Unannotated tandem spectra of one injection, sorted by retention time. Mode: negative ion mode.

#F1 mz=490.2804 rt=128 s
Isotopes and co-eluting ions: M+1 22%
m/z | Intensity
:--- | :---
284.1140 | 100
283.1106 | 91
70.9053 | 1
70.9035 | 2

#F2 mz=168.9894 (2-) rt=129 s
m/z | Intensity
:--- | :---
180.0229 | 8
175.7243 | 9
168.9895 | 100
147.3524 | 8
146.8488 | 7
142.1063 | 7
134.8653 | 46
131.2716 | 7
126.0831 | 7
125.0971 | 17
110.9633 | 8
87.7302 | 7
84.6475 | 7
75.2137 | 7
74.0347 | 7
63.1489 | 7
58.0048 | 7
56.0996 | 7
52.1154 | 6

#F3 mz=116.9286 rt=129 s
m/z | Intensity
:--- | :---
116.9287 | 100
99.9258 | 11

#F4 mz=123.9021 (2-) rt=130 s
m/z | Intensity
:--- | :---
123.9022 | 100
91.6324 | 1

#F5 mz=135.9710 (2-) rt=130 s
m/z | Intensity
:--- | :---
135.9711 | 100
109.9420 | 2
105.9605 | 3
80.9650 | 7

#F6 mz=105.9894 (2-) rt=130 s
m/z | Intensity
:--- | :---
105.9895 | 18
61.9878 | 1
59.9960 | 100

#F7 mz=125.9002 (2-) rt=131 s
m/z | Intensity
:--- | :---
125.9000 | 100
91.6325 | 1

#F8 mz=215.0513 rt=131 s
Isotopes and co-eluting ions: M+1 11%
m/z | Intensity
:--- | :---
215.0516 | 100
179.9202 | 2
166.1682 | 1
151.0769 | 1
138.1323 | 1
135.0817 | 77
135.0453 | 7
111.1374 | 1
106.0433 | 1
79.9571 | 26
67.0292 | 1

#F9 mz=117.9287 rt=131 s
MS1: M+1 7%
m/z | Intensity
:--- | :---
117.9288 | 100
100.9259 | 9

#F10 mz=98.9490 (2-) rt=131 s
m/z | Intensity
:--- | :---
98.9491 | 100
82.9538 | 1
80.1363 | 1
61.4428 | 1
59.6201 | 1
54.2356 | 1
50.7963 | 1

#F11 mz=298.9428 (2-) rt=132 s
m/z | Intensity
:--- | :---
298.9432 | 100
98.9558 | 3
79.9571 | 6

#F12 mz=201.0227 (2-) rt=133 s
m/z | Intensity
:--- | :---
201.0229 | 100
125.0972 | 1
121.0660 | 84
121.0296 | 3
119.0503 | 1
80.9649 | 5
79.9571 | 27

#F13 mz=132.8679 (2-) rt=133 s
m/z | Intensity
:--- | :---
132.8680 | 100
116.6284 | 1
106.7080 | 1
103.5261 | 1
100.4643 | 1
97.0581 | 1
95.9788 | 1
91.6342 | 1
91.6318 | 2
89.7546 | 1
89.0444 | 1
85.0299 | 1
79.5792 | 1
77.8895 | 1
75.6122 | 1
74.2050 | 1
64.4816 | 1
63.0490 | 1
59.7846 | 1
58.8671 | 1

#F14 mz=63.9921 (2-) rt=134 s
m/z | Intensity
:--- | :---
63.9921 | 100
63.9620 | 2

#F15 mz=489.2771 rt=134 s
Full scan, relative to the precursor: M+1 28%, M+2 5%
m/z | Intensity
:--- | :---
283.1106 | 100

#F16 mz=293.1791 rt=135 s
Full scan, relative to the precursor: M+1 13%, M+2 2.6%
m/z | Intensity
:--- | :---
293.1794 | 100
96.9601 | 35

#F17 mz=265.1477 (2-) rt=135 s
m/z | Intensity
:--- | :---
265.1480 | 100
146.2834 | 1
96.9601 | 41
59.0133 | 1

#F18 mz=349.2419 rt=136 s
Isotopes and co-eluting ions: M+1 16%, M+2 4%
m/z | Intensity
:--- | :---
349.2423 | 100
96.9601 | 25

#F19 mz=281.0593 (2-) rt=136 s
m/z | Intensity
:--- | :---
503.6468 | 1
482.1626 | 8
325.0803 | 1
301.0930 | 1
281.0596 | 100
263.0119 | 1
241.0811 | 8
226.4494 | 1
225.2209 | 1
224.2626 | 1
205.6102 | 1
175.4709 | 1
168.9149 | 1
165.4814 | 1
131.9233 | 1
118.3835 | 1
113.1884 | 1
108.3321 | 1
103.3038 | 1
96.9601 | 12
92.8775 | 1
90.3662 | 1
86.5123 | 1
79.9571 | 19
76.8538 | 1
72.6583 | 1
65.1469 | 1
64.0898 | 1

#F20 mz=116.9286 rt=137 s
m/z | Intensity
:--- | :---
116.9287 | 100
99.9259 | 11

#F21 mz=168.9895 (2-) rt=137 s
m/z | Intensity
:--- | :---
168.9895 | 100
105.0380 | 1
97.0658 | 1
89.0429 | 2
80.9649 | 2
79.9571 | 7
63.9618 | 1

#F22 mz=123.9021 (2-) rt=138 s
m/z | Intensity
:--- | :---
123.9022 | 100
91.6324 | 1

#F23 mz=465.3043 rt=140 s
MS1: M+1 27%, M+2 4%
m/z | Intensity
:--- | :---
465.3047 | 100
96.9601 | 79

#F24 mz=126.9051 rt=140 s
m/z | Intensity
:--- | :---
126.9051 | 100

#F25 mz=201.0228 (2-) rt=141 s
m/z | Intensity
:--- | :---
201.0229 | 100
168.5355 | 2
165.0228 | 49
147.5549 | 2
121.0660 | 90
106.0527 | 2
99.3089 | 1
97.8814 | 2
96.9602 | 13
83.0697 | 1
80.9650 | 3
79.9571 | 32
76.0717 | 2
68.8338 | 1
64.0070 | 1
62.0927 | 1
60.7375 | 1
54.2857 | 1

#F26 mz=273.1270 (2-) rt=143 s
m/z | Intensity
:--- | :---
450.2979 | 6
449.2947 | 35
393.2688 | 1
338.1669 | 1
273.1273 | 66
152.9865 | 2
96.9601 | 100
79.9573 | 1

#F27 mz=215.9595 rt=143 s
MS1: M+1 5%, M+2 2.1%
m/z | Intensity
:--- | :---
215.9597 | 100
151.9979 | 9
150.0021 | 8
136.0029 | 31
134.0072 | 31
126.9052 | 1

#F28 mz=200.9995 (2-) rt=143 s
m/z | Intensity
:--- | :---
219.1623 | 2
200.9986 | 2
165.0229 | 100
149.4853 | 2
139.1130 | 2
125.0976 | 3
124.1942 | 2
121.0660 | 64
101.7032 | 2
96.9601 | 30
92.5101 | 2
91.6335 | 8
91.6309 | 4
81.8703 | 2
79.9571 | 25
79.8654 | 2
78.8574 | 2
78.7045 | 2
77.6994 | 2
76.0581 | 2
75.2958 | 2
73.5516 | 1
69.8803 | 2
64.5401 | 2
53.2277 | 2
52.8997 | 2
50.2872 | 1
50.1695 | 2

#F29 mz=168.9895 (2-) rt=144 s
m/z | Intensity
:--- | :---
168.9896 | 100
136.9552 | 15
134.8651 | 1
125.0973 | 3
112.9373 | 1
105.0379 | 3
103.1897 | 1
89.0430 | 3
84.5234 | 1
80.9649 | 7
79.9571 | 9
72.9927 | 3
67.1713 | 1
63.9620 | 4

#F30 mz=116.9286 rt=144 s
m/z | Intensity
:--- | :---
116.9286 | 100
99.9259 | 11

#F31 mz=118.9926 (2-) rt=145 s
m/z | Intensity
:--- | :---
133.9579 | 4
121.1561 | 3
118.9926 | 100
116.8143 | 3
111.1281 | 3
101.9241 | 6
99.4057 | 3
96.4058 | 3
94.9805 | 3
94.4631 | 3
91.1253 | 3
83.9519 | 3
76.9698 | 6
63.6191 | 3
61.7063 | 3
59.2285 | 3
58.5904 | 3
58.2852 | 3
55.8664 | 3
54.4836 | 3

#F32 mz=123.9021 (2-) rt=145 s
m/z | Intensity
:--- | :---
123.9344 | 1
123.9022 | 100

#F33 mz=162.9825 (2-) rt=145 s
m/z | Intensity
:--- | :---
176.6294 | 4
172.0853 | 4
169.7705 | 4
127.8976 | 9
125.9000 | 23
123.9990 | 4
118.9926 | 100
117.1210 | 3
109.6740 | 3
78.6986 | 3
74.5762 | 3
72.6371 | 3
53.3864 | 3
53.1670 | 3
50.9063 | 3

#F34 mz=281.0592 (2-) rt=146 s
m/z | Intensity
:--- | :---
548.7469 | 1
510.7341 | 1
482.1629 | 5
465.2896 | 1
358.9911 | 1
281.0597 | 100
273.4983 | 1
241.5829 | 1
241.0811 | 5
198.3335 | 1
197.9063 | 1
187.9946 | 1
130.9230 | 1
130.3196 | 1
115.0401 | 4
98.9560 | 1
96.9601 | 17
95.9523 | 1
79.9571 | 14
65.7232 | 1

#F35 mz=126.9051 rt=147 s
m/z | Intensity
:--- | :---
126.9291 | 1
126.9052 | 100

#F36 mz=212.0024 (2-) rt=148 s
m/z | Intensity
:--- | :---
212.0026 | 100
180.0339 | 1
132.0456 | 47
124.0768 | 1
92.0504 | 1
80.9650 | 73
79.9571 | 83

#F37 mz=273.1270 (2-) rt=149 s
m/z | Intensity
:--- | :---
450.2983 | 6
449.2947 | 32
393.2688 | 1
338.1672 | 2
273.1273 | 48
255.1242 | 2
193.0874 | 1
183.1393 | 2
152.9864 | 2
96.9601 | 100
79.9571 | 1

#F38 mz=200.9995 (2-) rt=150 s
m/z | Intensity
:--- | :---
223.2280 | 4
218.8718 | 4
212.0981 | 5
195.6549 | 4
190.8592 | 4
177.0153 | 3
165.0229 | 100
156.4604 | 4
155.0396 | 4
153.2003 | 3
139.1129 | 4
138.4643 | 4
125.0974 | 6
121.0660 | 15
111.7863 | 4
99.7255 | 3
96.9601 | 41
92.7730 | 3
91.6329 | 19
79.0240 | 3
78.7234 | 3
78.5244 | 3
75.1910 | 3
70.3233 | 3
68.9750 | 3
57.1722 | 3

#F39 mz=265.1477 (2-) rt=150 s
m/z | Intensity
:--- | :---
265.1480 | 100
258.0453 | 1
257.5180 | 1
257.4586 | 1
202.4556 | 1
189.5786 | 1
186.5932 | 1
165.0231 | 5
154.7275 | 1
145.0296 | 4
136.1818 | 1
132.8798 | 1
123.0427 | 1
107.2996 | 1
99.0452 | 24
96.9601 | 47
91.6324 | 1
89.9105 | 1
83.0770 | 1
81.7501 | 1
79.9569 | 1
75.0553 | 1
71.5135 | 1
59.0133 | 4

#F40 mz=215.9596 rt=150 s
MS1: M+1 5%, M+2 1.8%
m/z | Intensity
:--- | :---
215.9597 | 100
194.2331 | 1
151.9978 | 6
150.0021 | 9
136.0406 | 1
136.0029 | 27
134.0072 | 34
72.9458 | 1
57.9749 | 1

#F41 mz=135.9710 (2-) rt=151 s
m/z | Intensity
:--- | :---
135.9711 | 100
131.8676 | 1
117.4919 | 1
109.9421 | 9
108.4894 | 1
106.2704 | 1
105.9606 | 1
80.9650 | 6
60.8206 | 1
50.8791 | 1

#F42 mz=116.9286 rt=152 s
m/z | Intensity
:--- | :---
116.9287 | 100
99.9258 | 11

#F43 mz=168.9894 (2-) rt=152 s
m/z | Intensity
:--- | :---
186.6036 | 3
183.3414 | 3
180.0878 | 4
168.9897 | 100
155.9844 | 3
136.9552 | 68
134.8655 | 6
132.4586 | 3
132.1729 | 3
128.6736 | 3
125.0974 | 13
110.0526 | 3
105.0381 | 3
101.4087 | 3
98.9558 | 4
91.6334 | 15
89.0430 | 11
81.0344 | 8
80.9650 | 26
80.3278 | 3
79.9570 | 25
79.4721 | 3
76.2570 | 3
72.9928 | 15
63.9619 | 3
53.9284 | 2
52.9571 | 3
50.0752 | 3

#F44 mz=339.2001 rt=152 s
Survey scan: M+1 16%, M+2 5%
m/z | Intensity
:--- | :---
339.2004 | 100
183.0122 | 5

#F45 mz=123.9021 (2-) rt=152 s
m/z | Intensity
:--- | :---
123.9022 | 100
91.6332 | 1
74.1062 | 1

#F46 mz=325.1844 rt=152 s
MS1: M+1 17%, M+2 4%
m/z | Intensity
:--- | :---
325.1847 | 100
183.0122 | 5

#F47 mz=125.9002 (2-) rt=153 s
m/z | Intensity
:--- | :---
139.4012 | 1
125.9000 | 100

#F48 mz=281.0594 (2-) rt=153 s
m/z | Intensity
:--- | :---
489.5343 | 1
483.1649 | 2
482.1631 | 6
477.9617 | 1
465.2907 | 1
464.3156 | 1
459.2545 | 1
345.4670 | 1
342.9305 | 1
289.2392 | 1
281.0597 | 100
241.0811 | 6
229.2117 | 1
208.7425 | 1
191.5062 | 1
161.7123 | 1
160.0065 | 1
139.9956 | 1
120.8744 | 1
115.0404 | 3
112.6417 | 1
102.3160 | 1
101.7623 | 1
97.1691 | 1
96.9601 | 20
95.9415 | 1
79.9571 | 12
74.2000 | 1

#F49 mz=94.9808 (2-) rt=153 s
m/z | Intensity
:--- | :---
112.7286 | 1
94.9808 | 100
92.0312 | 1
79.9571 | 28
79.8102 | 1
76.9698 | 4
72.1661 | 1
67.0298 | 1

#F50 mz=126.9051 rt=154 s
m/z | Intensity
:--- | :---
126.9531 | 1
126.9290 | 1
126.9052 | 100

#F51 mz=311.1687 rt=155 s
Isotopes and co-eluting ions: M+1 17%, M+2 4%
m/z | Intensity
:--- | :---
311.1689 | 100
183.0121 | 6

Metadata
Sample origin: Mus musculus
Instrument: Thermo Exactive Plus Orbitrap
Preparation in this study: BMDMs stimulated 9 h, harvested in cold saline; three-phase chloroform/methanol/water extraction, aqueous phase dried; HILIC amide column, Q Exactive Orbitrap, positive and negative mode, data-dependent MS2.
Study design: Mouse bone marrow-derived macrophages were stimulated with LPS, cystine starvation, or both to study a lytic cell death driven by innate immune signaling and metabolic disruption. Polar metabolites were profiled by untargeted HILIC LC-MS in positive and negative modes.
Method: HILIC, negative mode
Treatment: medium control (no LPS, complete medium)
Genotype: wild type
Time: 9 h
Material: bone marrow-derived macrophages
Study: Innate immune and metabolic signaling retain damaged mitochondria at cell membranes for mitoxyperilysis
